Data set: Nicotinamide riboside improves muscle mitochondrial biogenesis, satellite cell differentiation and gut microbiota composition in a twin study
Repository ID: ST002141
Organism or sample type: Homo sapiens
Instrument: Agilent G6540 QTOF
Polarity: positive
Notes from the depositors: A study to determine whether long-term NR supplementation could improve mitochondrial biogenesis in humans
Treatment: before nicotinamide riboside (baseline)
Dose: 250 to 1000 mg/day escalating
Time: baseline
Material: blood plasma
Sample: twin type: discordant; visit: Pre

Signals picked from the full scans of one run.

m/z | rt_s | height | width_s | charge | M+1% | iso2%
150.113 | 599 | 5.5e2 | 14 | - | - | -
176.081 | 599 | 4.1e2 | 4 | - | - | -
123.085 | 600 | 6.6e2 | 15 | - | - | -
177.957 | 600 | 4.3e2 | 15 | - | - | -
468.389 | 601 | 4.8e2 | 14 | - | - | -
340.349 | 601 | 4.4e2 | 9 | - | - | -
384.399 | 601 | 5.4e2 | 3 | - | - | -
137.071 | 601 | 5.2e2 | 35 | - | - | -
234.956 | 601 | 5.0e2 | 7 | - | - | -
924.008 | 601 | 3.9e2 | 15 | - | - | -
350.327 | 602 | 6.3e2 | 29 | - | - | -
452.394 | 602 | 5.1e2 | 10 | - | - | -
384.348 | 602 | 9.8e2 | 24 | - | - | -
218.983 | 602 | 5.4e2 | 4 | - | - | -
428.336 | 602 | 4.1e2 | 9 | - | - | -
196.152 | 603 | 4.6e2 | 9 | - | - | -
279.159 | 604 | 6.4e2 | 22 | - | - | -
103.050 | 605 | 5.5e2 | 3 | - | - | -
178.122 | 605 | 5.0e2 | 5 | - | - | -
195.184 | 605 | 4.9e2 | 7 | - | - | -
393.289 | 605 | 4.7e2 | 12 | - | - | -
157.168 | 606 | 4.4e2 | 7 | - | - | -
537.530 | 607 | 6.4e2 | 4 | - | - | -
225.132 | 607 | 5.7e2 | 10 | - | - | -
90.935 | 607 | 4.0e2 | 7 | - | - | -
394.165 | 607 | 1.1e3 | 62 | - | - | -
336.323 | 608 | 6.6e2 | 21 | - | - | -
239.083 | 608 | 6.3e2 | 7 | - | - | -
413.266 | 608 | 5.1e2 | 29 | - | - | -
214.252 | 608 | 4.0e2 | 10 | - | - | -
145.076 | 609 | 6.2e2 | 7 | - | - | -
169.086 | 609 | 5.2e2 | 6 | - | - | -
226.181 | 609 | 4.1e2 | 6 | - | - | -
312.363 | 609 | 5.2e2 | 9 | - | - | -
123.086 | 610 | 7.6e2 | 8 | - | - | -
295.213 | 610 | 5.3e2 | 7 | - | - | -
124.039 | 610 | 5.1e2 | 13 | - | - | -
199.141 | 610 | 4.9e2 | 4 | - | - | -
394.350 | 611 | 6.8e2 | 10 | - | - | -
266.222 | 611 | 5.7e2 | 4 | - | - | -
384.402 | 612 | 7.1e2 | 24 | - | - | -
179.127 | 612 | 6.5e2 | 10 | - | - | -
526.428 | 612 | 5.1e2 | 7 | - | - | -
218.983 | 612 | 4.3e2 | 10 | - | - | -
112.039 | 613 | 5.6e2 | 8 | - | - | -
512.415 | 613 | 4.5e2 | 13 | - | - | -
137.071 | 614 | 7.9e2 | 3 | - | - | -
132.101 | 615 | 1.2e3 | 7 | - | - | -
227.176 | 615 | 5.4e2 | 9 | - | - | -
289.292 | 615 | 4.0e2 | 6 | - | - | -
437.346 | 615 | 1.0e3 | 97 | - | - | -
209.135 | 616 | 4.8e2 | 4 | - | - | -
393.292 | 617 | 4.7e2 | 6 | - | - | -
196.153 | 617 | 4.0e2 | 10 | - | - | -
273.252 | 618 | 4.1e2 | 15 | - | - | -
157.170 | 618 | 4.6e2 | 10 | - | - | -
316.320 | 618 | 4.0e2 | 14 | - | - | -
185.127 | 619 | 4.5e2 | 5 | - | - | -
90.936 | 620 | 6.2e2 | 16 | - | - | -
125.070 | 620 | 6.0e2 | 3 | - | - | -
166.122 | 620 | 4.2e2 | 11 | - | - | -
227.176 | 620 | 6.7e2 | 8 | - | - | -
310.309 | 620 | 6.3e2 | 13 | - | - | -
392.288 | 621 | 2.2e3 | 94 | - | - | -
468.387 | 621 | 5.9e2 | 13 | - | - | -
350.325 | 621 | 4.5e2 | 6 | - | - | -
419.315 | 621 | 4.2e2 | 6 | - | - | -
211.087 | 621 | 4.2e2 | 9 | - | - | -
196.129 | 622 | 6.8e2 | 7 | - | - | -
325.201 | 622 | 5.3e2 | 12 | - | - | -
172.956 | 622 | 5.0e2 | 16 | - | - | -
267.179 | 623 | 7.0e2 | 8 | - | - | -
157.133 | 624 | 4.1e2 | 12 | - | - | -
237.169 | 624 | 1.2e3 | 24 | - | - | -
218.984 | 624 | 4.8e2 | 7 | - | - | -
209.101 | 624 | 3.8e2 | 7 | - | - | -
143.118 | 625 | 6.9e2 | 6 | - | - | -
203.064 | 625 | 5.4e2 | 10 | - | - | -
570.450 | 625 | 4.4e2 | 4 | - | - | -
146.081 | 626 | 4.9e2 | 20 | - | - | -
162.126 | 626 | 3.9e2 | 9 | - | - | -
223.155 | 627 | 1.2e3 | 23 | - | - | -
239.083 | 627 | 4.6e2 | 9 | - | - | -
196.151 | 627 | 4.5e2 | 8 | - | - | -
429.402 | 627 | 4.2e2 | 11 | - | - | -
196.127 | 628 | 7.5e2 | 9 | - | - | -
237.233 | 628 | 5.9e2 | 5 | - | - | -
251.185 | 629 | 1.3e3 | 6 | - | - | -
256.175 | 629 | 6.7e2 | 26 | - | - | -
225.131 | 629 | 6.4e2 | 24 | - | - | -
266.221 | 629 | 5.0e2 | 4 | - | - | -
395.168 | 629 | 4.3e2 | 7 | - | - | -
235.000 | 629 | 5.8e2 | 9 | - | - | -
382.379 | 630 | 1.2e3 | 38 | - | - | -
325.201 | 630 | 4.7e2 | 8 | - | - | -
276.195 | 631 | 7.7e2 | 14 | - | - | -
165.112 | 631 | 7.3e2 | 18 | - | - | -
279.160 | 631 | 6.2e2 | 14 | - | - | -
358.367 | 631 | 5.6e2 | 19 | - | - | -
239.149 | 631 | 1.1e3 | 22 | - | - | -
256.177 | 631 | 6.4e2 | 13 | - | - | -
570.455 | 631 | 4.4e2 | 8 | - | - | -
129.102 | 632 | 5.8e2 | 17 | - | - | -
223.116 | 632 | 4.8e2 | 9 | - | - | -
312.234 | 632 | 4.3e2 | 4 | - | - | -
142.098 | 632 | 1.0e3 | 12 | - | - | -
196.124 | 632 | 8.1e2 | 4 | - | - | -
150.112 | 632 | 6.8e2 | 10 | - | - | -
350.323 | 632 | 5.1e2 | 8 | - | - | -
134.072 | 632 | 4.1e2 | 8 | - | - | -
435.322 | 633 | 1.1e3 | 38 | - | - | -
171.149 | 633 | 4.2e2 | 4 | - | - | -
223.217 | 633 | 3.9e2 | 6 | - | - | -
309.227 | 634 | 9.1e2 | 10 | - | - | -
143.116 | 634 | 6.0e2 | 6 | - | - | -
179.126 | 634 | 7.7e2 | 4 | - | - | -
139.049 | 635 | 5.5e2 | 16 | - | - | -
227.175 | 635 | 6.1e2 | 6 | - | - | -
193.143 | 636 | 1.4e3 | 12 | - | - | -
222.113 | 636 | 1.1e3 | 50 | - | - | -
336.324 | 636 | 7.8e2 | 18 | - | - | -
214.252 | 636 | 4.8e2 | 9 | - | - | -
166.122 | 636 | 4.6e2 | 11 | - | - | -
226.181 | 637 | 6.1e2 | 3 | - | - | -
393.291 | 637 | 4.5e2 | 10 | - | - | -
316.322 | 637 | 4.3e2 | 5 | - | - | -
296.214 | 637 | 4.0e2 | 6 | - | - | -
383.399 | 637 | 2.4e3 | 25 | 1 | 36 | -
196.154 | 637 | 6.6e2 | 8 | - | - | -
123.055 | 637 | 4.9e2 | 16 | - | - | -
422.325 | 638 | 5.6e2 | 6 | - | - | -
168.123 | 638 | 1.7e3 | 30 | 1 | 19 | -
237.171 | 638 | 1.3e3 | 21 | - | - | -
295.212 | 638 | 1.2e3 | 26 | - | - | -
149.023 | 638 | 1.2e3 | 6 | - | - | -
235.002 | 638 | 4.2e2 | 7 | - | - | -
273.254 | 638 | 4.2e2 | 11 | - | - | -
226.164 | 639 | 5.9e2 | 9 | - | - | -
237.234 | 639 | 5.0e2 | 9 | - | - | -
197.128 | 639 | 5.0e2 | 5 | - | - | -
284.204 | 639 | 4.1e2 | 7 | - | - | -
312.362 | 640 | 6.1e2 | 23 | - | - | -
123.088 | 640 | 5.0e2 | 4 | - | - | -
212.149 | 640 | 1.5e3 | 16 | - | - | -
225.131 | 640 | 9.3e2 | 6 | - | - | -
89.060 | 640 | 6.4e2 | 10 | - | - | -
155.082 | 640 | 5.1e2 | 8 | - | - | -
694.492 | 640 | 4.1e2 | 6 | - | - | -
251.187 | 641 | 1.1e3 | 9 | - | - | -
709.511 | 641 | 9.5e2 | 6 | - | - | -
439.379 | 641 | 4.6e2 | 3 | - | - | -
147.055 | 641 | 4.4e2 | 5 | - | - | -
924.015 | 641 | 4.3e2 | 14 | - | - | -
133.078 | 642 | 4.1e2 | 4 | - | - | -
708.510 | 642 | 2.0e3 | 6 | 1 | 44 | -
707.488 | 642 | 8.3e2 | 5 | - | - | -
209.139 | 642 | 8.1e2 | 11 | - | - | -
196.123 | 642 | 5.8e2 | 4 | - | - | -
563.466 | 642 | 5.0e2 | 7 | - | - | -
780.637 | 643 | 7.7e2 | 6 | - | - | -
172.956 | 643 | 5.3e2 | 22 | - | - | -
243.287 | 643 | 4.8e2 | 7 | - | - | -
193.930 | 643 | 3.9e2 | 5 | - | - | -
610.625 | 643 | 3.9e2 | 5 | - | - | -
522.597 | 643 | 5.2e2 | 6 | - | - | -
714.589 | 643 | 5.0e2 | 6 | - | - | -
794.651 | 643 | 5.0e2 | 5 | - | - | -
768.640 | 644 | 4.3e2 | 6 | - | - | -
133.084 | 644 | 4.1e2 | 6 | - | - | -
182.138 | 645 | 6.6e2 | 17 | - | - | -
279.161 | 645 | 5.5e2 | 10 | - | - | -
281.198 | 645 | 5.2e2 | 10 | - | - | -
698.592 | 645 | 4.3e2 | 5 | - | - | -
354.337 | 645 | 4.0e2 | 4 | - | - | -
111.055 | 645 | 6.4e2 | 10 | - | - | -
593.597 | 645 | 6.0e2 | 6 | 1 | 50 | -
756.633 | 645 | 4.1e2 | 11 | - | - | -
174.956 | 646 | 4.1e2 | 5 | - | - | -
150.113 | 648 | 6.2e2 | 6 | - | - | -
684.606 | 649 | 4.0e2 | 13 | - | - | -
109.076 | 650 | 1.3e3 | 19 | - | - | -
700.628 | 650 | 9.3e2 | 6 | - | - | -
768.701 | 650 | 4.4e2 | 5 | - | - | -
364.305 | 651 | 6.4e2 | 5 | - | - | -
683.600 | 651 | 5.7e2 | 10 | - | - | -
385.352 | 651 | 5.6e2 | 10 | - | - | -
64.016 | 652 | 7.5e2 | 12 | - | - | -
227.173 | 652 | 7.3e2 | 4 | - | - | -
903.818 | 652 | 3.9e2 | 9 | - | - | -
848.767 | 653 | 6.8e2 | 8 | 1 | 46 | -
824.765 | 653 | 4.6e2 | 11 | - | - | -
795.729 | 653 | 3.9e2 | 7 | - | - | -
796.733 | 653 | 5.1e2 | 7 | 1 | 61 | -
808.738 | 653 | 5.0e2 | 9 | - | - | -
161.071 | 653 | 4.8e2 | 12 | - | - | -
794.721 | 653 | 4.6e2 | 11 | - | - | -
810.753 | 653 | 4.0e2 | 4 | - | - | -
557.447 | 654 | 6.2e2 | 6 | - | - | -
820.735 | 654 | 4.4e2 | 9 | - | - | -
159.159 | 654 | 4.1e2 | 5 | - | - | -
898.777 | 654 | 4.0e2 | 6 | - | - | -
900.795 | 654 | 4.8e2 | 5 | - | - | -
822.753 | 654 | 4.3e2 | 9 | 1 | 74 | -
898.786 | 654 | 3.9e2 | 7 | - | - | -
659.512 | 655 | 5.0e2 | 6 | - | - | -
850.779 | 655 | 4.4e2 | 6 | - | - | -
123.090 | 656 | 5.6e2 | 2 | - | - | -
354.338 | 656 | 4.9e2 | 8 | - | - | -
295.212 | 656 | 4.4e2 | 5 | - | - | -
159.155 | 656 | 4.4e2 | 4 | - | - | -
285.296 | 656 | 1.0e3 | 6 | - | - | -
902.814 | 656 | 5.1e2 | 10 | - | - | -
149.023 | 657 | 4.0e2 | 18 | - | - | -
227.177 | 658 | 9.1e2 | 6 | - | - | -
285.299 | 658 | 7.8e2 | 10 | - | - | -
557.440 | 658 | 5.6e2 | 7 | - | - | -
372.274 | 658 | 4.4e2 | 16 | - | - | -
336.325 | 659 | 1.9e3 | 8 | - | - | -
256.176 | 659 | 4.7e2 | 12 | - | - | -
229.198 | 659 | 1.0e3 | 7 | - | - | -
279.160 | 659 | 5.1e2 | 20 | - | - | -
344.229 | 659 | 4.8e2 | 5 | - | - | -
571.460 | 660 | 9.6e2 | 10 | - | - | -
409.368 | 660 | 6.3e2 | 5 | - | - | -
223.155 | 660 | 5.3e2 | 10 | - | - | -
272.182 | 660 | 4.6e2 | 9 | - | - | -
659.515 | 660 | 4.5e2 | 4 | - | - | -
352.323 | 660 | 6.1e2 | 7 | - | - | -
410.346 | 660 | 4.3e2 | 9 | - | - | -
364.309 | 661 | 6.3e2 | 2 | - | - | -
172.131 | 661 | 5.8e2 | 6 | - | - | -
313.329 | 661 | 5.1e2 | 10 | - | - | -
422.352 | 662 | 4.1e2 | 5 | - | - | -
277.201 | 662 | 7.0e2 | 2 | - | - | -
358.096 | 662 | 6.5e2 | 4 | - | - | -
199.133 | 662 | 4.4e2 | 4 | - | - | -
484.405 | 663 | 5.7e2 | 14 | - | - | -
325.203 | 663 | 4.6e2 | 12 | - | - | -
372.271 | 664 | 8.4e2 | 9 | - | - | -
89.060 | 664 | 5.6e2 | 6 | - | - | -
318.026 | 664 | 4.1e2 | 6 | - | - | -
675.680 | 664 | 7.6e2 | 4 | 1 | 58 | -
169.086 | 664 | 6.8e2 | 17 | - | - | -
352.317 | 664 | 5.1e2 | 9 | - | - | -
147.983 | 664 | 4.7e2 | 5 | - | - | -
476.302 | 664 | 4.0e2 | 6 | - | - | -
212.146 | 665 | 1.4e3 | 13 | - | - | -
547.399 | 665 | 6.0e2 | 50 | - | - | -
585.475 | 665 | 5.5e2 | 10 | - | - | -
351.330 | 665 | 8.2e2 | 23 | - | - | -
272.259 | 665 | 6.0e2 | 8 | - | - | -
208.170 | 665 | 5.3e2 | 10 | - | - | -
714.583 | 665 | 4.2e2 | 12 | - | - | -
572.460 | 666 | 6.5e2 | 4 | - | - | -
209.157 | 666 | 5.8e2 | 5 | - | - | -
606.387 | 666 | 5.5e2 | 27 | - | - | -
197.155 | 666 | 4.7e2 | 3 | - | - | -
396.358 | 666 | 4.5e2 | 7 | - | - | -
572.437 | 666 | 4.3e2 | 6 | - | - | -
385.350 | 667 | 7.7e2 | 12 | - | - | -
229.200 | 667 | 6.8e2 | 9 | - | - | -
344.233 | 667 | 4.8e2 | 6 | - | - | -
466.371 | 667 | 3.9e2 | 14 | - | - | -
363.311 | 667 | 9.5e2 | 5 | - | - | -
498.403 | 667 | 5.2e2 | 4 | - | - | -
672.528 | 667 | 4.5e2 | 15 | - | - | -
213.146 | 668 | 7.3e2 | 6 | - | - | -
410.349 | 668 | 5.3e2 | 5 | - | - | -
245.193 | 668 | 4.9e2 | 16 | - | - | -
267.173 | 668 | 4.1e2 | 10 | - | - | -
292.193 | 668 | 4.1e2 | 2 | - | - | -
257.221 | 668 | 7.9e2 | 9 | - | - | -
218.078 | 668 | 6.8e2 | 6 | - | - | -
138.101 | 668 | 4.4e2 | 12 | - | - | -
542.424 | 668 | 4.2e2 | 14 | - | - | -
240.196 | 668 | 4.2e2 | 5 | - | - | -
378.326 | 669 | 8.2e2 | 21 | - | - | -
309.298 | 669 | 7.3e2 | 13 | - | - | -
440.378 | 669 | 4.3e2 | 7 | - | - | -
297.242 | 670 | 5.2e2 | 13 | - | - | -
193.142 | 670 | 4.8e2 | 12 | - | - | -
440.385 | 670 | 4.7e2 | 9 | - | - | -
225.121 | 670 | 3.9e2 | 4 | - | - | -
340.352 | 671 | 1.8e3 | 37 | - | - | -
432.281 | 671 | 4.5e2 | 9 | - | - | -
421.348 | 671 | 4.2e2 | 4 | - | - | -
294.208 | 671 | 4.0e2 | 12 | - | - | -
152.118 | 671 | 7.6e2 | 16 | - | - | -
528.427 | 671 | 5.1e2 | 10 | - | - | -
209.161 | 671 | 4.5e2 | 9 | - | - | -
157.134 | 671 | 3.9e2 | 7 | - | - | -
195.147 | 672 | 1.0e3 | 9 | - | - | -
408.332 | 672 | 6.2e2 | 16 | - | - | -
290.287 | 672 | 4.5e2 | 4 | - | - | -
620.377 | 672 | 4.0e2 | 3 | - | - | -
354.337 | 673 | 9.0e2 | 4 | - | - | -
300.202 | 673 | 7.6e2 | 13 | - | - | -
123.055 | 673 | 5.4e2 | 64 | - | - | -
349.294 | 673 | 4.9e2 | 4 | - | - | -
322.282 | 673 | 8.3e2 | 10 | - | - | -
392.344 | 673 | 5.7e2 | 6 | - | - | -
318.025 | 673 | 5.1e2 | 7 | - | - | -
131.081 | 673 | 5.1e2 | 14 | - | - | -
367.374 | 673 | 4.8e2 | 9 | - | - | -
325.202 | 674 | 6.5e2 | 27 | - | - | -
454.375 | 674 | 5.4e2 | 15 | - | - | -
172.170 | 674 | 5.1e2 | 11 | - | - | -
195.185 | 675 | 7.7e2 | 4 | - | - | -
924.013 | 675 | 6.1e2 | 4 | - | - | -
396.361 | 675 | 5.8e2 | 4 | - | - | -
406.203 | 675 | 4.7e2 | 7 | - | - | -
251.156 | 675 | 6.8e2 | 6 | - | - | -
216.195 | 675 | 6.6e2 | 12 | - | - | -
746.564 | 675 | 5.9e2 | 9 | - | - | -
364.309 | 675 | 5.5e2 | 6 | - | - | -
135.056 | 675 | 4.7e2 | 4 | - | - | -
396.356 | 675 | 4.3e2 | 6 | - | - | -
313.333 | 675 | 4.0e2 | 5 | - | - | -
645.498 | 675 | 4.0e2 | 29 | - | - | -
251.185 | 676 | 6.2e2 | 12 | - | - | -
200.200 | 676 | 5.6e2 | 15 | - | - | -
255.207 | 676 | 4.7e2 | 6 | - | - | -
172.133 | 676 | 4.4e2 | 17 | - | - | -
230.177 | 676 | 6.5e2 | 7 | - | - | -
347.315 | 676 | 5.7e2 | 13 | - | - | -
199.181 | 676 | 5.4e2 | 7 | - | - | -
112.039 | 676 | 5.1e2 | 10 | - | - | -
760.579 | 676 | 4.4e2 | 22 | - | - | -
272.220 | 676 | 4.0e2 | 12 | - | - | -
167.154 | 676 | 3.9e2 | 4 | - | - | -
319.285 | 677 | 7.8e2 | 15 | - | - | -
138.102 | 677 | 6.5e2 | 15 | - | - | -
142.122 | 677 | 4.7e2 | 3 | - | - | -
388.255 | 677 | 4.1e2 | 9 | - | - | -
322.286 | 678 | 9.9e2 | 27 | - | - | -
193.143 | 678 | 7.5e2 | 15 | - | - | -
454.370 | 678 | 7.1e2 | 10 | - | - | -
364.303 | 678 | 6.0e2 | 4 | - | - | -
164.144 | 678 | 4.2e2 | 24 | - | - | -
227.173 | 678 | 2.0e3 | 9 | - | - | -
758.568 | 678 | 6.4e2 | 17 | - | - | -
267.172 | 678 | 4.2e2 | 5 | - | - | -
255.205 | 678 | 4.2e2 | 12 | - | - | -
256.263 | 679 | 7.3e2 | 25 | - | - | -
213.196 | 679 | 7.2e2 | 24 | - | - | -
200.165 | 679 | 6.9e2 | 16 | - | - | -
169.085 | 679 | 6.5e2 | 5 | - | - | -
498.403 | 679 | 6.0e2 | 18 | - | - | -
566.565 | 679 | 4.7e2 | 7 | - | - | -
924.016 | 679 | 8.2e2 | 45 | - | - | -
181.169 | 679 | 5.0e2 | 20 | - | - | -
279.160 | 679 | 4.6e2 | 8 | - | - | -
244.264 | 679 | 4.2e2 | 10 | - | - | -
196.126 | 679 | 4.0e2 | 9 | - | - | -
782.567 | 679 | 4.0e2 | 13 | - | - | -
181.134 | 680 | 6.9e2 | 6 | - | - | -
337.327 | 681 | 9.4e2 | 31 | - | - | -
290.285 | 681 | 6.2e2 | 12 | - | - | -
226.122 | 681 | 5.9e2 | 4 | - | - | -
354.335 | 681 | 5.8e2 | 10 | - | - | -
147.055 | 681 | 5.8e2 | 15 | - | - | -
131.082 | 681 | 4.4e2 | 4 | - | - | -
311.185 | 681 | 4.2e2 | 10 | - | - | -
710.205 | 681 | 8.1e2 | 12 | - | - | -
394.164 | 681 | 6.7e2 | 15 | - | - | -
199.129 | 682 | 1.2e3 | 14 | - | - | -
243.207 | 682 | 1.0e3 | 16 | - | - | -
283.281 | 682 | 3.9e2 | 8 | - | - | -
322.281 | 682 | 8.4e2 | 9 | - | - | -
145.076 | 682 | 7.8e2 | 7 | - | - | -
124.039 | 682 | 7.7e2 | 5 | - | - | -
152.099 | 682 | 6.2e2 | 6 | - | - | -
211.088 | 682 | 5.9e2 | 5 | - | - | -
133.077 | 682 | 4.6e2 | 10 | - | - | -
223.989 | 682 | 4.3e2 | 10 | - | - | -
224.127 | 683 | 4.6e2 | 7 | - | - | -
211.174 | 683 | 4.2e2 | 6 | - | - | -
732.542 | 683 | 4.2e2 | 17 | - | - | -
243.132 | 683 | 4.1e2 | 4 | - | - | -
285.298 | 684 | 1.2e3 | 34 | - | - | -
213.143 | 684 | 7.9e2 | 22 | - | - | -
237.232 | 684 | 7.8e2 | 10 | - | - | -
209.163 | 684 | 7.6e2 | 31 | - | - | -
149.022 | 684 | 5.4e2 | 15 | - | - | -
272.258 | 684 | 4.7e2 | 13 | - | - | -
183.103 | 684 | 3.8e2 | 7 | - | - | -
228.231 | 684 | 5.6e2 | 4 | - | - | -
198.185 | 684 | 5.4e2 | 4 | - | - | -
251.157 | 684 | 5.3e2 | 5 | - | - | -
140.127 | 684 | 4.9e2 | 7 | - | - | -
215.180 | 684 | 4.7e2 | 6 | - | - | -
153.138 | 684 | 4.3e2 | 12 | - | - | -
74.096 | 684 | 4.1e2 | 4 | - | - | -
283.175 | 685 | 6.5e2 | 34 | - | - | -
410.351 | 685 | 5.7e2 | 7 | - | - | -
235.132 | 685 | 5.6e2 | 8 | - | - | -
149.071 | 685 | 4.3e2 | 5 | - | - | -
437.372 | 685 | 4.3e2 | 9 | - | - | -
251.186 | 686 | 5.6e2 | 15 | - | - | -
312.168 | 686 | 4.3e2 | 3 | - | - | -
